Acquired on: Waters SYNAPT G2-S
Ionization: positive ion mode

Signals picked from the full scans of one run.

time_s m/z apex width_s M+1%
1154 868.687 7.7e3 78 -
1154 789.632 7.5e3 75 -
1154 828.658 7.3e3 75 -
1154 653.407 7.2e3 611 63
1154 469.330 7.0e3 69 -
1154 787.620 7.0e3 78 -
1154 853.671 6.7e3 58 -
1154 886.732 6.6e3 61 -
1154 393.299 6.5e3 55 -
1154 726.523 6.2e3 29 -
1154 704.509 6.1e3 61 -
1154 645.967 6.0e3 72 -
1154 601.374 5.9e3 46 -
1154 814.641 5.8e3 49 -
1154 893.699 5.8e3 49 -
1154 675.419 5.7e3 49 -
1154 697.432 5.5e3 43 -
1154 922.734 5.3e3 32 -
1154 919.714 5.0e3 29 -
1154 284.331 4.4e3 20 -
1157 242.121 1.4e4 338 -
1157 194.128 1.3e4 651 -
1157 305.157 9.9e3 159 -
1157 770.048 8.6e3 20 -
1157 169.133 8.5e3 602 -
1157 791.559 8.3e3 17 80
1157 733.522 8.2e3 55 -
1157 689.993 7.4e3 58 -
1157 755.531 7.2e3 20 82
1157 471.287 6.6e3 49 -
1157 712.007 6.4e3 23 -
1157 349.183 6.1e3 20 -
1157 802.641 6.1e3 49 -
1157 623.387 5.5e3 26 -
1157 813.574 5.4e3 14 -
1157 645.399 5.4e3 17 -
1157 777.545 5.4e3 14 -
1157 393.209 4.9e3 17 -
1162 261.131 1.2e4 162 -
1162 533.340 1.2e4 14 -
1162 441.188 9.2e3 58 -
1162 511.326 8.4e3 14 -
1162 193.134 8.1e3 747 -
1162 489.315 6.2e3 14 -
1162 321.131 5.0e3 14 -
1162 409.183 4.9e3 14 -
1162 701.409 4.9e3 14 -
1162 202.181 4.7e3 26 -
1162 277.105 4.4e3 14 -
1165 464.335 1.4e4 20 53
1165 340.260 1.1e4 162 42
1165 577.367 1.0e4 14 -
1165 555.354 9.8e3 14 -
1165 140.119 9.5e3 750 -
1165 599.380 9.0e3 14 -
1165 158.154 8.1e3 122 -
1165 621.392 7.5e3 9 -
1165 475.325 7.5e3 14 -
1165 214.253 7.1e3 49 -
1165 173.079 7.0e3 17 -
1165 214.090 6.9e3 17 -
1165 335.125 6.2e3 20 -
1165 365.277 5.9e3 14 -
1165 182.190 5.6e3 23 -
1165 302.143 4.9e3 17 -
1165 154.134 4.8e3 20 -
1165 643.405 4.5e3 9 -
1165 351.099 4.4e3 12 -
1165 164.128 4.3e3 12 -
1165 130.159 4.2e3 12 -
1165 351.252 4.0e3 12 -
1165 97.076 3.9e3 17 -
1165 149.108 3.7e3 17 -
1165 239.149 3.6e3 9 -
1165 480.800 3.6e3 9 -
1165 200.074 3.5e3 12 -
1165 148.112 3.3e3 12 -
1165 350.254 3.1e3 12 -
1165 317.115 3.0e3 12 -
1165 116.107 2.9e3 9 -
1165 105.070 2.5e3 12 -
1168 150.113 5.6e3 15 -
1168 84.960 4.9e3 12 -
1168 223.156 4.5e3 9 -
1168 224.128 3.9e3 9 -
1168 178.122 3.6e3 12 -
1168 280.097 3.3e3 18 -
1168 228.232 2.5e3 18 -
1168 207.161 2.5e3 9 -
1168 133.068 2.2e3 15 -
1171 171.149 5.5e3 18 -
1171 229.086 2.3e3 15 -
1177 159.117 3.1e3 15 -
